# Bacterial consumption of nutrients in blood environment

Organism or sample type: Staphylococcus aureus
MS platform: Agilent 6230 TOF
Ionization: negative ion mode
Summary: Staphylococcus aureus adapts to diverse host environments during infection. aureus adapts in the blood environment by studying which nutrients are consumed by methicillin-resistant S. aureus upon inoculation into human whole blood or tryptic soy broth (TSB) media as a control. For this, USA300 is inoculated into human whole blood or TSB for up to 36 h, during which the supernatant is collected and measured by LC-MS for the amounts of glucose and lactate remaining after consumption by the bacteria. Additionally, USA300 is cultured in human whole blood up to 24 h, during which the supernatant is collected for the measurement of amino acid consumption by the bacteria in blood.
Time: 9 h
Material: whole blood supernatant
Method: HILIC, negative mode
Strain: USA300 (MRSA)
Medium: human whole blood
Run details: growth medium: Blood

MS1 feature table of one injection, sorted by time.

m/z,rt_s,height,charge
297.045,704,2.6e4,-
194.974,704,2.1e4,-
349.060,704,2.0e4,-
417.048,704,1.9e4,-
365.035,704,1.2e4,-
375.138,704,1.1e4,-
433.021,704,8.8e3,-
229.055,704,7.9e3,-
177.064,704,6.9e3,-
235.036,704,6.8e3,-
652.957,704,6.5e3,-
475.006,704,5.9e3,-
145.044,705,2.4e4,-
203.055,705,1.6e4,-
159.064,705,1.5e4,-
191.102,705,1.3e4,-
501.007,705,1.1e4,-
188.968,705,1.1e4,-
449.158,705,1.1e4,-
485.033,705,1.1e4,-
241.087,705,1.1e4,-
433.026,705,1.0e4,-
273.951,705,1.0e4,-
568.995,705,1.0e4,-
636.982,705,8.9e3,-
553.020,705,8.9e3,-
443.135,705,8.4e3,-
621.008,705,6.4e3,-
298.054,705,6.3e3,-
704.971,705,5.9e3,-
158.981,706,2.9e4,-
306.919,706,1.3e4,-
111.863,706,1.3e4,-
295.045,706,1.3e4,-
290.947,706,8.1e3,-
63.985,706,7.5e3,-
224.949,706,7.4e3,-
333.934,706,7.2e3,-
197.023,706,7.2e3,-
195.022,706,6.4e3,-
286.952,707,2.1e4,-
220.956,707,1.9e4,-
299.167,707,1.4e4,-
160.955,707,1.4e4,-
89.024,707,1.3e4,-
224.995,707,1.1e4,-
178.945,707,9.8e3,-
250.128,707,8.2e3,-
293.040,707,8.0e3,-
152.994,707,7.2e3,-
206.960,708,2.3e4,-
156.962,708,1.7e4,-
90.133,708,1.5e4,-
312.167,708,9.9e3,-
219.961,708,9.3e3,-
203.967,708,9.2e3,-
205.965,708,9.0e3,-
240.930,708,8.8e3,-
921.673,708,7.6e3,1
251.097,708,7.6e3,-
289.054,708,7.5e3,-
168.075,708,7.0e3,-
194.968,709,1.8e4,-
339.218,709,1.8e4,-
279.073,709,9.4e3,-
312.170,709,8.8e3,-
94.011,709,7.4e3,-
274.949,710,2.8e4,-
318.116,710,2.5e4,-
301.069,710,1.1e4,-
192.938,710,9.2e3,-
334.932,710,8.6e3,-
280.927,710,6.6e3,-
94.925,710,5.9e3,-
136.990,711,2.3e4,-
96.970,711,2.0e4,-
226.047,711,1.3e4,-
176.946,711,1.3e4,-
157.008,711,1.3e4,-
197.027,711,6.3e3,-
459.216,711,6.0e3,-
124.990,712,1.7e4,-
1021.625,712,1.2e4,-
270.054,712,9.3e3,-
92.928,712,7.5e3,-
394.893,713,8.0e3,-
479.016,713,6.3e3,-
368.889,713,6.1e3,-
792.864,713,6.0e3,-
294.950,714,1.7e4,1
148.950,714,1.4e4,-
549.079,714,8.9e3,-
327.063,714,8.3e3,-
293.047,714,7.8e3,-
190.929,715,1.9e4,-
290.943,715,1.3e4,-
240.093,715,9.0e3,-
111.001,715,6.5e3,-
983.992,716,2.9e4,1
259.077,716,1.4e4,-
411.029,716,9.2e3,-
103.976,717,3.0e4,-
134.948,717,1.9e4,-
300.922,717,1.5e4,-
275.053,717,1.5e4,-
240.945,717,1.5e4,-
222.954,717,1.4e4,-
343.044,717,1.3e4,-
330.922,717,8.8e3,-
389.036,717,6.3e3,-
133.990,717,6.1e3,-
206.955,718,3.0e4,-
172.940,718,2.7e4,-
153.973,718,2.3e4,-
318.916,718,9.2e3,-
405.015,718,6.8e3,-
540.986,718,6.1e3,-
326.911,719,9.5e3,-
473.001,719,6.5e3,-
243.948,719,6.5e3,-
522.324,719,6.1e3,-
495.302,720,1.8e4,1
121.943,720,1.2e4,-
280.941,721,1.6e4,-
166.924,721,9.3e3,-
298.935,721,7.4e3,-
192.933,721,6.6e3,-
150.946,721,6.2e3,-
346.900,721,6.0e3,-
424.907,722,9.2e3,-
191.943,722,7.4e3,-
456.863,722,7.0e3,-
514.881,722,6.7e3,-
482.871,722,5.9e3,-
258.929,723,1.6e4,-
90.134,723,1.1e4,-
497.302,723,7.6e3,-
586.823,723,7.5e3,-
164.835,724,2.5e4,-
440.886,724,1.6e4,-
126.880,724,1.5e4,-
508.871,724,1.0e4,-
128.877,724,9.8e3,-
237.084,724,8.5e3,-
638.825,724,7.1e3,-
268.938,724,7.0e3,-
158.846,724,6.7e3,-
179.902,724,5.8e3,-
256.945,725,1.8e4,-
169.873,725,9.3e3,-
306.932,725,8.2e3,-
320.890,725,8.1e3,-
187.861,725,6.0e3,-
284.931,726,2.0e4,-
388.878,726,8.8e3,-
658.825,726,6.5e3,-
189.934,726,6.1e3,-
554.864,727,8.8e3,-
231.951,727,6.8e3,-
720.785,727,6.0e3,-
273.960,728,6.8e3,-
188.892,729,2.6e4,-
140.866,729,2.2e4,-
198.922,729,8.7e3,-
1037.999,729,7.8e3,-
192.887,730,1.7e4,-
246.851,730,1.5e4,-
250.847,730,1.4e4,-
148.898,730,6.2e3,-
252.899,730,5.8e3,-
486.878,731,2.0e4,-
190.888,731,1.9e4,-
197.850,731,8.3e3,-
435.874,731,7.5e3,-
274.954,732,1.2e4,-
420.893,732,9.8e3,-
678.806,732,7.5e3,1
549.848,732,6.9e3,-
636.821,732,6.7e3,-
506.864,732,6.5e3,-
356.920,733,2.0e4,1
273.958,733,9.2e3,-
160.975,734,2.4e4,-
402.913,734,1.7e4,1
616.836,734,1.2e4,1
262.933,734,1.2e4,-
522.851,734,1.2e4,-
574.851,734,6.0e3,-
278.909,735,1.2e4,-
532.870,735,1.0e4,-
554.856,735,9.3e3,-
460.878,735,9.3e3,-
112.041,735,6.3e3,-
340.942,735,6.0e3,-
470.899,736,7.8e3,-
487.883,736,6.2e3,-
684.813,736,6.2e3,-
436.874,736,5.9e3,-
606.817,737,1.3e4,1
392.894,737,1.2e4,-
590.836,737,1.2e4,-
658.816,737,6.8e3,-
710.779,737,6.3e3,-
294.884,738,1.2e4,-
208.965,738,7.2e3,-
330.922,738,6.6e3,-
626.807,738,6.1e3,-
622.803,739,7.6e3,-
424.880,739,6.7e3,-
648.801,740,7.5e3,-
716.781,740,6.3e3,-
508.861,740,5.8e3,-
373.904,740,5.8e3,-
258.936,741,1.4e4,-
538.832,741,1.4e4,-
570.843,741,1.3e4,-
132.920,741,1.0e4,-
668.790,741,8.9e3,-
736.774,741,8.6e3,-
720.790,741,7.8e3,-
438.866,741,6.2e3,-
144.921,742,1.6e4,-
476.859,742,1.2e4,-
700.799,742,8.5e3,-
518.838,742,8.4e3,-
690.784,742,6.3e3,-
804.755,742,6.1e3,-
502.858,743,2.8e4,-
408.873,743,1.3e4,-
548.849,744,1.8e4,-
308.926,744,1.4e4,-
694.788,744,8.7e3,1
564.829,745,2.0e4,-
254.934,745,7.4e3,-
137.872,745,7.1e3,-
632.815,746,1.6e4,-
762.771,746,6.9e3,-
192.890,747,1.5e4,-
146.901,747,8.7e3,-
654.805,747,6.5e3,-
328.883,747,5.9e3,-
652.807,748,8.7e3,-
198.923,748,7.9e3,-
648.797,749,7.9e3,1
554.856,749,7.3e3,-
470.890,749,6.0e3,-
330.917,751,7.3e3,-
273.960,751,6.4e3,-
610.824,751,5.8e3,-
532.860,753,6.7e3,-
396.912,754,7.4e3,-
516.851,755,6.5e3,-
388.883,756,9.8e3,-
340.931,756,5.8e3,-
674.801,757,9.3e3,-
542.845,757,7.2e3,-
294.944,759,9.0e3,-
258.935,761,1.5e4,-
412.892,761,1.2e4,-
612.828,761,7.7e3,-
638.821,761,7.1e3,-
218.956,761,6.1e3,-
228.977,762,2.9e4,-
386.896,762,1.2e4,-
1021.598,762,1.1e4,-
155.977,762,1.1e4,-
528.858,762,6.6e3,-
378.139,763,9.8e3,-
258.938,764,1.5e4,-
186.964,764,1.0e4,-
168.957,764,9.1e3,-
424.894,764,8.2e3,-
550.849,764,7.6e3,-
110.984,765,1.5e4,-
544.843,765,1.0e4,-
388.893,765,9.6e3,-
508.867,765,8.3e3,-
590.824,765,6.3e3,-
286.930,765,6.1e3,-
352.918,765,6.1e3,-
346.906,767,9.7e3,-
246.941,767,7.7e3,-
480.873,767,6.8e3,-
231.955,768,2.4e4,-
292.937,768,2.3e4,-
220.962,768,1.6e4,-
189.960,768,1.1e4,-
350.921,768,1.0e4,-
184.950,768,9.6e3,-
262.949,768,9.0e3,-
196.957,768,6.7e3,-
444.872,768,6.4e3,-
249.956,769,2.2e4,-
190.953,769,1.7e4,-
90.131,769,1.2e4,-
482.868,769,6.4e3,-
554.845,769,6.2e3,-
500.856,769,5.9e3,-
402.898,770,9.7e3,-
388.895,770,9.1e3,-
396.902,770,6.9e3,-
281.938,771,1.3e4,-
239.943,771,7.3e3,-
548.841,771,7.3e3,-
474.866,771,6.0e3,-
84.985,771,6.0e3,-
265.943,772,2.7e4,-
270.943,772,9.9e3,-
486.868,772,9.9e3,-
283.937,772,9.6e3,-
218.958,772,8.3e3,-
528.850,772,6.8e3,-
512.850,772,5.9e3,-
450.870,772,5.8e3,-
306.935,773,2.8e4,-
360.913,773,8.3e3,-
248.850,773,7.9e3,-
338.969,773,7.1e3,-
416.884,773,6.2e3,-
358.921,774,1.1e4,-
205.956,774,9.3e3,-
408.884,775,8.4e3,-
516.840,775,6.0e3,-
252.942,775,5.9e3,-
470.863,775,5.8e3,-
171.834,776,1.2e4,-
1022.600,776,8.7e3,-
400.903,776,8.5e3,-
276.944,777,1.4e4,-
291.942,777,9.9e3,-
275.946,777,9.0e3,-
460.872,777,7.7e3,-
354.969,777,6.6e3,-
496.854,777,5.8e3,-
334.918,778,2.2e4,-
308.933,778,1.9e4,-
340.924,778,1.7e4,-
162.961,778,1.3e4,-
410.893,778,9.8e3,-
376.901,778,7.2e3,-
486.857,778,7.0e3,-
382.897,778,6.7e3,-
398.899,778,6.7e3,-
482.861,778,6.6e3,-
164.835,779,1.7e4,-
258.932,779,1.1e4,-
508.854,779,5.9e3,-
299.932,780,9.3e3,-
1037.998,780,8.7e3,-
302.919,780,6.8e3,-
342.926,781,1.1e4,-
326.919,781,1.1e4,-
223.949,781,6.8e3,-
246.937,781,6.1e3,-
324.927,782,2.0e4,1
318.921,782,1.2e4,-
315.925,782,6.5e3,-
456.861,782,6.1e3,-
196.949,783,7.6e3,-
366.919,783,6.7e3,-
294.918,783,6.4e3,-
236.961,783,6.3e3,-
224.944,784,1.5e4,-
482.866,784,7.7e3,-
430.866,784,6.9e3,-
300.924,785,2.6e4,-
394.894,785,9.3e3,-
424.886,785,6.7e3,-
376.907,787,7.2e3,-
175.968,787,7.0e3,-
178.960,788,1.6e4,-
374.911,788,7.8e3,-
252.951,788,6.6e3,-
338.908,788,6.3e3,-
331.921,788,6.0e3,-
418.886,789,6.1e3,-
368.895,789,6.0e3,-
232.938,790,1.5e4,-
302.916,790,9.3e3,-
474.861,790,6.6e3,-
205.960,791,7.4e3,-
358.915,791,6.8e3,-
194.968,792,1.9e4,-
374.906,792,7.6e3,-
205.956,792,6.6e3,-
334.924,793,1.4e4,-
90.127,793,1.4e4,-
1037.993,793,9.5e3,-
236.961,793,5.8e3,-
128.967,794,1.7e4,-
134.949,794,1.1e4,-
258.926,794,8.4e3,-
190.952,794,7.1e3,-
176.956,795,1.3e4,-
234.912,795,6.6e3,-
322.915,796,6.3e3,-
212.964,797,2.2e4,-
137.005,797,9.1e3,-
89.024,797,6.2e3,-
474.856,797,6.0e3,-
